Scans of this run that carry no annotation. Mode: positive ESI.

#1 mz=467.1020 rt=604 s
mz: 467.0998 361.0229 343.0141 362.0228 345.0047 360.0309 284.0427 405.2332 227.0292 346.0031 230.0257 324.2368 301.0572 364.0175 300.0605 305.0199 230.0007 342.0202 175.0162 349.0645 359.0232 216.1789 347.2242 400.7943 363.0270 351.0945 326.9861 340.2252 360.9837 406.7936 287.2023 329.9871 192.1020 408.4529 344.0075
Height: 999 112 104 102 78 77 66 61 60 55 53 52 49 49 48 43 42 42 40 37 33 32 29 29 29 28 28 28 25 25 24 23 23 23 19

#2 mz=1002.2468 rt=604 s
mz: 415.0363 355.0706 359.0305 357.0518 416.0370 299.0624 489.0554 429.0882 371.1062 341.0183 360.0285 223.0642 417.0367 356.0714 431.0729 373.0829 281.0513 490.0559 445.1224 361.0264 475.0006 418.9910 285.0099 344.9714 430.0909 491.0507 297.0777 432.0710 372.1022 300.0620 358.0508 225.0419 563.0681 419.9986 549.0303 309.2764
Height: 999 934 772 761 539 377 364 362 325 303 286 277 264 254 197 176 165 163 158 155 151 151 146 146 141 137 131 130 125 125 122 115 107 103 95 93

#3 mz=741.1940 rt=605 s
mz: 299.0605 239.0524 739.4489 359.0281 552.4996 355.0662 282.0619 281.0521 603.5320 416.0323 415.0419 344.9755 198.9727 677.4725 360.0234 221.0865 551.5269 257.0642 194.9969 405.3368 357.0746 524.4581 301.0590 222.0820 679.4973 599.5005 225.0436 551.4889 188.1113 362.9797 327.2853 340.9902 679.4479 313.2202 325.3091 450.3640
Height: 999 908 736 684 408 390 320 311 298 291 281 265 261 261 244 225 218 211 199 194 192 192 190 188 183 181 177 177 171 168 158 158 158 157 157 157

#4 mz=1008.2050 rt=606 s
mz: 1008.2037 355.0687 356.0711 299.0627 357.0609 359.0385 417.0413 416.0417 431.0917 415.0363 309.2792 360.0273 432.0761 492.0504 362.0186 372.0992 312.2949 418.0298 300.0637 489.0558 491.0547 434.0679 430.0886 429.0887 419.0337 420.9989 475.0054 225.0535 373.0999 490.0551 361.0217 495.0233 286.0139 568.0822 451.0815 191.1803
Height: 999 293 278 275 254 245 236 228 227 189 172 159 136 121 114 112 110 106 105 96 96 90 88 86 83 82 81 80 79 74 60 57 56 56 55 54

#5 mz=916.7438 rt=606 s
mz: 309.2783 310.2818 916.7405 551.2657 311.2843 552.2734 913.7449 354.3125 350.2682 291.2653 789.9897 373.2076 353.3051 639.2776 912.7538 265.2489 177.0529 397.3267 831.5770 374.2171 575.4094 274.2597 441.3590 570.2516
Height: 999 218 45 29 27 24 23 23 20 19 18 18 14 14 13 13 13 12 12 12 11 10 10 10

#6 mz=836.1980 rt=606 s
mz: 415.0341 475.0059 355.0689 223.0638 359.0276 490.0624 344.9774 476.0135 418.9996 299.0597 345.9776 563.0647 285.0102 477.0017 300.0664 341.0191 791.3781 493.0024 416.0312 489.0689 360.0256 419.9974 371.1038 523.3829 807.9992 417.0291 580.3593 225.0459 240.1379 317.2440 342.0140 429.0860 226.9629 553.3423 625.0356 441.3435
Height: 999 685 627 613 559 478 454 452 446 392 362 355 349 316 299 274 273 248 228 219 211 205 198 198 192 190 177 174 174 174 168 164 161 157 155 153

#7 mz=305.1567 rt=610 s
mz: 305.1555 253.9041 215.8952 204.8606 212.2344 247.1775 194.8763 235.8967 213.0891
Height: 999 123 118 111 100 88 85 70 49

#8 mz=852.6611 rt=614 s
mz: 808.0002 852.6598 809.0089 371.1040 676.9849 284.2666 355.0677 285.2637 357.0601 850.6562 706.4998 223.0609 406.3071 430.0863 309.2719 850.7065 278.0431 833.6426 849.7700 236.9563 299.0637 356.0964 714.4480 681.3165 849.6523 185.1165 810.0216 299.2467 360.0196 371.0246 817.6523 453.3055 251.1308 783.4745 848.6308 369.3309
Height: 999 865 226 61 59 59 56 55 49 46 44 40 40 40 40 36 36 35 35 35 34 33 33 33 33 31 31 30 30 30 30 28 28 28 28 28

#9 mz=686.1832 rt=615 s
mz: 355.0708 299.0633 223.0646 225.0428 359.0282 281.0485 356.0696 285.0078 300.0613 429.0857 226.0429 282.0534 341.0192 301.0577 227.0204 297.0805 360.0262 373.0798 357.0744 224.0632 430.0802 371.1073 283.0260 268.9724 207.0333 415.0274 418.9925 240.0994 228.0201 523.4675 344.9758 590.5297 355.9423 192.9734 270.2812 361.1086
Height: 999 941 591 437 433 379 342 318 239 224 171 144 132 115 111 111 100 90 86 84 81 78 70 63 59 59 54 52 47 41 37 37 36 34 34 34

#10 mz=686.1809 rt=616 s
mz: 355.0690 299.0604 223.0631 225.0423 356.0710 281.0513 285.0094 429.0891 359.0296 300.0610 357.0677 341.0145 301.0638 224.0638 297.0817 266.9974 207.0320 286.0105 227.0245 360.0262 371.1023 373.0822 282.0489 303.0201 431.0870 298.0855 430.0906 374.0783 283.0443 358.0667 287.0029 591.5369 372.1037 474.9922 190.9964 361.0313
Height: 999 933 482 425 303 259 233 211 195 184 171 103 100 91 90 86 81 79 75 72 68 67 65 57 48 47 41 38 34 31 28 25 24 24 23 22

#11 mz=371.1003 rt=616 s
mz: 285.0092 266.9973 299.0573 303.0177 287.0033 286.0161 300.0722 260.0246 211.1234 284.0354 313.2114 189.0839 268.9776 311.1300 302.0470 201.9589 281.0684 368.4158 243.1928 285.1204 269.9826 270.9716 326.1389 268.0008 283.0383 369.4220 281.0490 355.0667 317.0731 243.1483 269.1348 339.0370
Height: 999 617 272 160 146 132 126 113 107 103 96 95 88 86 82 77 76 76 75 75 71 67 66 63 63 63 61 59 57 49 36 33

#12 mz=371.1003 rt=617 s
mz: 285.0085 286.0110 266.9915 281.0488 268.0007 268.9781 303.0189 287.0016 299.0572 271.9863 299.0802 207.0317 324.0645 328.0266 328.1732 304.0153 289.9780 301.0525 295.0272 305.1326 287.2867 369.3905 270.9714 232.9910 312.3186 324.8059 369.2863 283.0367
Height: 999 474 442 362 258 239 203 187 140 127 125 124 122 122 122 111 108 95 93 93 80 76 73 67 67 67 64 63

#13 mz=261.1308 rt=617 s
mz: 261.1325 186.1073 184.0997 231.1254 233.1743 207.1040 259.1170 219.1727
Height: 999 200 151 150 139 105 101 96

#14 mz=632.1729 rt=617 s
mz: 632.1688 358.0667 300.0631 361.0258 301.0628 287.0047 225.0620 357.0706 356.0668 228.0434 397.3881 302.0624 268.0042 226.0452 285.0095 299.0628 364.3466 360.0330 284.0456 464.3967 289.2973 270.0024 286.0033 630.5768 224.0649 209.0244 355.0638 398.3945 227.0455 630.3782 359.0242 325.3176 359.0712 362.0298 285.0395 224.0270
Height: 999 733 560 554 545 523 479 445 399 347 304 299 296 291 274 263 258 254 238 234 226 221 216 206 204 198 194 193 188 188 183 181 175 175 158 151

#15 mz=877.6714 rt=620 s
mz: 877.6709 310.2806 309.2798 873.5818 593.2596 595.2909 874.5881 311.2827 875.7020 433.3018 594.2939 799.4466 594.9423 241.1426 534.2686 659.4528 183.1368 533.2861 461.2340 229.1125 274.1896 780.6069 295.2642 306.2548 801.7571 355.2965 602.8212 231.1705 759.4125 292.1479 692.3809 454.2886 462.9702 841.5115 400.9914 551.4918
Height: 999 243 223 92 38 34 33 31 30 24 23 23 22 22 20 20 20 18 17 17 17 17 17 17 17 16 16 16 16 16 16 16 16 15 15 15

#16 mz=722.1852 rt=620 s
mz: 357.0693 237.0793 722.1874 356.0652 358.0719 355.0747 361.0242 301.0633 239.0781 359.0583 300.0592 238.0765 603.5299 341.0193 551.3303 299.0518 223.0663 287.0175 537.4877 719.4648 342.0174 429.0894 224.0682 285.0067 363.0367 343.0081 360.0642 551.5048 577.5104 525.4933 371.1081 237.2194 549.4941 195.0064 720.6552 286.0207
Height: 999 905 799 762 724 558 552 534 443 421 390 370 282 277 260 255 254 234 227 209 181 181 169 169 169 166 163 160 160 148 144 142 142 137 136 128

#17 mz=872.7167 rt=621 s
mz: 309.2776 310.2814 593.2734 594.2776 592.2681 533.2526 311.2849 534.2560 291.2677 595.2793
Height: 999 219 182 75 70 61 26 16 14 12

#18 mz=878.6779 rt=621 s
mz: 878.6795 310.2815 311.2800 309.2839 355.0838 575.4999 182.0631 875.7260 299.0663 333.2134 671.4684 713.5295 729.5309 251.2019 519.3562 777.5672 259.2083 385.3306 874.7896 433.3085 740.9398 623.0381 706.4368 692.4739 181.9905 247.2370 875.6181 293.2192 849.7606 474.4384 603.5336 356.1924 593.2906 628.6404 541.3530 631.5689
Height: 999 102 85 66 41 41 39 34 28 26 26 24 24 24 24 24 24 24 23 22 22 21 21 21 20 20 20 20 19 19 19 18 18 18 17 17

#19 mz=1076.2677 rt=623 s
mz: 355.0676 415.0342 489.0521 359.0275 357.0487 371.0992 429.0888 223.0631 563.0717 299.0607 474.9992 490.0571 400.9819 475.9989 418.9906 416.0363 430.0908 372.1025 431.0896 341.0159 360.0371 445.1162 432.0742 358.0629 356.0684 505.0846 281.0525 564.0721 361.0234 446.1212 373.0984 491.0546 492.0604 239.0933 417.0373 565.0767
Height: 999 941 688 540 539 505 479 429 416 324 313 280 243 238 234 233 209 187 183 181 176 167 163 150 142 137 132 129 128 111 110 108 108 107 107 100

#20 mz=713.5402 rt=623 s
mz: 523.4711 433.3065 524.4787 713.5423 195.0020 355.0676 299.2568 434.3127 378.3214 377.3155 299.0618 359.0285 237.0852 525.4901 551.5123 311.0984 695.5327 435.3083 415.0410 692.5433 429.0890 189.1659 300.2553 692.4856 711.4495 263.2370 285.0104 696.5437 563.5198 189.0707 283.1140 567.3501 208.0180 601.5142 679.3472 261.2404
Height: 999 507 396 210 185 167 110 85 73 62 60 52 47 47 46 46 45 35 35 33 33 32 31 31 31 29 28 26 26 25 25 25 24 24 23 23

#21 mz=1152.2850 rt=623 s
mz: 355.0715 371.1008 356.0714 429.0861 489.0589 637.0927 299.0616 300.0649 415.0367 490.0515 372.0941 505.0940 565.0682 563.0776 491.0563 506.0840 475.0059 357.0620 360.0318 549.0184 430.0880 653.1261 655.1152 361.0236 419.9911 564.0681 579.1224 373.0790 297.0785 359.0367 416.0489 503.1068 638.1099 362.0253 374.0794 239.0925
Height: 999 489 413 313 275 274 241 228 227 227 189 185 179 168 147 147 147 141 139 136 133 133 131 127 119 108 105 104 103 98 96 96 94 94 94 91

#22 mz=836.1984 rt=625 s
mz: 475.0049 355.0682 475.9992 359.0295 563.0750 400.9858 429.0885 299.0575 808.0106 489.0555 239.0976 418.9953 491.0521 415.0580 419.9929 419.0244 476.9994 371.1000 285.0147 493.0111 833.6475 420.9841 301.0576 416.0349 564.0806 221.0818 550.0212 565.0709 490.0608 281.0489 549.0327 534.9750 225.0440 357.0735 834.6570 356.0668
Height: 999 981 579 527 468 459 451 421 350 322 284 261 255 241 239 227 222 220 214 207 205 194 192 192 191 190 182 180 176 159 156 152 149 149 148 146

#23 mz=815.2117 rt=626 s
mz: 355.0689 299.0597 239.0945 285.0087 356.0711 359.0291 300.0635 341.0138 415.0421 418.9979 357.0715 301.0582 281.0535 360.0291 416.0334 225.0403 417.0366 373.0797 286.0059 400.9821 267.0065 344.9772 240.0946 268.9779 361.0226 226.0422 429.0874 287.0113 358.0752 313.1129 375.0802 221.0838 420.9897 199.0239 369.3164 282.0527
Height: 999 578 313 264 259 243 176 176 171 122 121 114 102 102 91 77 76 75 66 63 57 50 48 46 45 43 42 38 38 31 31 30 30 29 29 26

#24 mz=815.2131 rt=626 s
mz: 355.0690 299.0617 359.0289 285.0078 239.0932 415.0367 356.0695 281.0493 225.0415 357.0662 300.0605 360.0310 341.0180 400.9842 221.0828 418.9976 344.9833 267.0027 301.0565 345.9718 416.0349 226.0413 303.0198 361.0313 240.0950 222.0868 282.0526 326.9680 358.0752 287.0067 268.9774 342.0214 373.0789 241.0916 227.0237 286.0066
Height: 999 678 348 346 345 285 282 224 200 192 168 130 127 126 112 99 91 82 82 78 76 72 67 67 63 56 51 50 49 46 44 44 43 38 38 38

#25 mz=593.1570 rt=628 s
mz: 310.3105 355.0665 285.0049 311.3148 301.0537 281.0527 400.9813 299.0598 268.0037 418.9958 266.9940 356.0690 336.3263 337.3304 328.9568 327.9656 239.0966 268.9756 423.4570 339.0435 559.3324 224.0695 590.3495 299.1642 270.9909 420.0038 341.0317 507.2077 303.0224 358.0782 213.1437 287.2769 591.5851 241.0915 240.0913 269.1245
Height: 999 758 383 312 284 255 237 227 205 199 198 195 194 188 176 163 157 152 142 135 135 128 117 111 107 106 102 96 93 93 92 88 88 86 81 79

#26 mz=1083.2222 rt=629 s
mz: 1081.2209 1083.2227 417.0287 357.0695 416.0327 373.0923 355.0660 431.0785 356.0651 361.0321 359.0462 299.0639 372.1044 429.0851 300.0595 430.0913 285.0078 301.0621 491.0522 224.0606 493.0431 343.0165 415.0338 418.0337 358.0490 433.0740 447.1117 490.0670 550.0200 297.0772 446.1185 964.0954 208.0303 358.0701 363.0106 580.1300
Height: 999 751 165 156 152 141 128 126 113 98 95 88 71 71 65 61 61 59 56 56 53 52 51 49 48 47 46 44 44 43 43 41 40 40 40 40

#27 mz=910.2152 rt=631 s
mz: 355.0706 415.0368 356.0709 429.0869 371.1047 360.0349 563.0743 357.0646 359.0274 299.0562 475.0033 549.0259 224.0629 564.0735 400.9803 460.9519 223.0604 563.5024 341.0243 491.0621 489.0613 475.9963 417.0287 637.0922 477.0057 478.0202 361.0318 221.0924 446.1184 344.9817 855.2039 401.9926 416.0279 638.0924 817.3555 316.9037
Height: 999 952 478 417 379 376 362 333 318 308 304 283 281 279 272 266 264 221 214 194 188 178 177 175 172 172 169 157 151 150 149 146 140 136 136 134

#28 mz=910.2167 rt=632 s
mz: 355.0677 299.0627 476.0033 400.9816 415.0338 418.9938 356.0663 429.0951 430.0844 300.0616 622.5317 489.0510 477.0166 371.1018 474.9986 341.0124 491.0421 417.0277 420.9923 294.2276 227.0298 233.2219 360.0393 493.0234 739.4536 223.0597 373.1114 419.9948 584.0796 401.9826 416.0641 216.1051 563.5107 242.1978 359.0291 749.6519
Height: 999 573 523 490 465 398 389 385 284 256 249 246 238 234 222 209 209 203 181 171 168 168 165 164 161 159 159 159 159 155 151 148 146 143 143 143

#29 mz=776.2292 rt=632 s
mz: 356.0671 693.9912 299.0640 355.0729 223.0637 360.0247 341.0172 429.1022 774.6570 372.1012 194.9998 774.7086 373.1066 288.9762 247.2447 239.0954 359.0392 532.3422 268.9796 266.0231 430.0970 431.0954 476.5327 541.9905 600.5026 285.0112 438.9893 690.6243 716.4927 520.1017 774.6030 513.3281 758.6586 248.2080 225.0387 297.0867
Height: 999 979 696 688 488 370 334 291 248 231 222 219 210 207 198 192 181 178 176 171 171 169 169 169 164 163 157 157 152 145 140 139 137 135 132 132

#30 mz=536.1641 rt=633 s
mz: 299.0609 281.0509 300.0632 344.9760 359.0253 301.0585 415.0369 326.9654 225.0430 282.0528 239.0961 416.0338 345.9761 223.0624 283.0330 341.0170 221.0840 327.9670 360.0284 328.9633 282.2788 417.0317 226.0433 342.0138 346.9719 284.0297 342.9981 207.0302 302.0572 240.0925 355.0692 361.0221 285.0106 356.0727 265.0249 362.9815
Height: 999 415 248 245 157 154 144 142 108 107 75 74 70 61 53 48 43 35 33 31 30 29 29 29 28 23 21 19 19 18 18 16 15 15 14 14

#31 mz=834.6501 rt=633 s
mz: 834.6513 706.5043 309.2730 310.2819 579.3616 711.4454 478.2997 311.2858 580.3433 279.1238 244.2032 609.3402 199.1510 393.3446 465.3085 198.9776 831.8348 800.7255 359.0234 819.6325 523.4914 266.2745 382.1145 805.8819 362.0078 766.6766 269.1492 809.0197 831.5443 239.1020 264.2733 283.2152 831.6459 658.5350 537.4908 261.0549
Height: 999 59 44 43 36 26 25 24 23 22 21 21 21 20 20 19 19 18 18 18 17 17 17 17 16 16 16 16 16 16 16 16 15 15 15 14

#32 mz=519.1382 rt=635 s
mz: 299.0606 344.9772 281.0517 300.0615 326.9633 359.0312 225.0417 301.0612 282.0499 341.0176 221.0838 283.0446 345.9769 346.9690 360.0295 327.9650 239.0923 342.9954 223.0620 415.0364 347.9756 416.0372 227.0242 285.0183 266.0196 265.0164 266.9977 355.0703 284.0370 361.0251 328.9608 362.9935 286.0101 226.0497 240.0946 241.0889
Height: 999 386 379 266 207 142 139 115 111 104 91 86 71 60 55 52 50 49 48 46 34 33 32 31 29 28 28 27 27 26 25 23 22 22 22 19

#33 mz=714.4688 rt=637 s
mz: 523.4698 714.4692 524.4748 195.0012 693.4937 299.2562 575.5115 401.2249 573.4785 264.2668 337.2722 439.2910 250.1754 538.4938 580.3567 175.1456 545.4579 299.0646 225.0401 308.2992 342.0217 711.4723 258.2440 525.4705 712.7336 429.4544 297.0902 313.2787 577.5131 203.1763 649.4636 300.2619 461.3379 594.5178 448.2623 356.3195
Height: 999 818 503 463 67 63 43 40 37 37 37 36 35 34 34 32 32 32 31 30 30 30 28 28 28 27 25 25 25 25 25 25 25 25 24 24

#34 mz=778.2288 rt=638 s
mz: 355.0700 299.0606 359.0256 356.0684 285.0104 693.9976 591.5297 225.0404 267.0009 281.0523 371.0981 223.0602 301.0562 423.3671 374.0835 300.0543 358.0739 341.0163 759.4487 254.0921 227.0374 308.2983 430.0928 265.2492 287.0080 375.0724 342.0147 575.5103 288.2747 437.2057 439.1955 357.0657 361.0211 589.5193 367.2430 379.0351
Height: 999 709 540 530 423 363 271 203 199 191 190 189 172 161 160 142 142 138 136 124 112 110 106 104 103 102 100 99 97 96 94 90 89 89 87 82

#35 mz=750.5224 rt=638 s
mz: 691.4808 692.4937 565.3412 579.3613 693.5023 453.2230 575.4985 690.6371 566.3366 406.3023 580.3564 577.5107 563.4901 567.3401 711.9640 515.2409 691.6309 632.5570 631.5579 565.5098 747.5313 547.2922 390.2061 529.4448 327.0857 425.2990 707.9121 449.2256 344.9734 377.3230 729.5084 188.9964 328.0819 606.5505 713.4711 175.0083
Height: 999 389 365 312 181 178 145 132 115 109 106 103 90 89 88 82 81 75 74 73 73 72 68 68 67 67 67 66 65 65 65 63 62 60 60 59

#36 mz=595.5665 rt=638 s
mz: 310.3111 271.2346 593.3596 405.1937 221.2253 201.1821 195.1685 592.5790 259.0035 355.0611 183.1805 284.3192 580.5314 505.2265 311.3178 593.5225 313.1699 338.3415 593.4845 317.2233 356.0753 491.0913 524.3516 429.9830 593.5576
Height: 999 166 127 126 124 113 104 104 101 96 93 86 84 83 80 76 74 74 74 73 73 67 64 63 60

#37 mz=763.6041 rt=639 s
mz: 763.6057 310.2805 705.5042 761.4672 575.5135 591.5506 703.4962 309.2738 590.5162 274.2524 719.6400 574.5082 283.2612 242.0901 263.2297 312.2277 453.2069 201.0341 461.0023 464.3197 706.5175 315.1743 328.2896 577.5123 732.5209 573.0663 707.5078 742.5295 603.5404 523.4822 580.3878 704.5802 601.5206 711.6787 726.5718 576.5183
Height: 999 73 72 60 58 58 54 51 44 44 43 41 40 39 37 35 35 35 35 35 34 33 33 33 33 33 32 32 31 31 31 31 30 30 30 30

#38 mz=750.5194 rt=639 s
mz: 691.4859 692.4861 565.3462 693.4814 566.3394 439.2245 328.0845 691.6401 240.1010 580.3881 198.9712 284.9692 462.9567 177.1585 576.4941 748.5865 713.4568 223.0609 563.5001 689.4599 453.2119 567.3514 337.2845 354.2041 169.9937 360.3189 661.5375 236.1256 423.3626 241.0914 279.0984 455.2361 713.8223 300.0673 576.7272 642.5206
Height: 999 495 365 166 125 96 85 80 77 75 72 72 68 67 67 66 65 64 64 64 57 55 55 54 53 52 52 49 49 48 47 45 45 44 44 44

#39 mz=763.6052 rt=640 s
mz: 763.5995 761.6025 575.5056 705.5208 436.3880 577.5297 625.5099 672.5399 592.5343 551.4913 283.2625 577.3476 254.1295 591.5326 261.2249 311.2715 662.5208 265.2475 451.3096 704.4761 205.1196 281.0863 579.3753 703.4838 481.2394 574.4990 451.7032 509.1841 614.4149 339.2953 198.9714 305.0912 317.2123 404.2423 409.3375 657.5363
Height: 999 150 136 83 78 77 69 66 66 64 62 58 58 56 55 55 55 54 54 54 52 51 51 49 48 47 46 44 44 44 43 43 43 43 43 42

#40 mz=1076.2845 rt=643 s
mz: 355.0693 429.0880 371.1014 356.0710 299.0612 359.0268 357.0692 223.0642 430.0891 372.1002 431.0836 445.1172 281.0510 341.0149 373.0966 358.0664 447.1138 225.0443 359.0617 286.0058 374.0985 285.0100 360.0231 446.1213 297.0830 361.0277 448.1134 503.1074 415.0349 300.0605 375.0881 224.0568 267.9996 301.0553 283.0500 691.4686
Height: 999 468 464 429 323 279 252 207 173 156 145 136 121 118 103 93 80 77 68 67 61 58 57 48 45 42 39 37 35 33 33 33 33 33 29 29

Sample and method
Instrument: maXis
Run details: run type: blank; method: C18 reversed phase, ESI, maXis Q-TOF
Title: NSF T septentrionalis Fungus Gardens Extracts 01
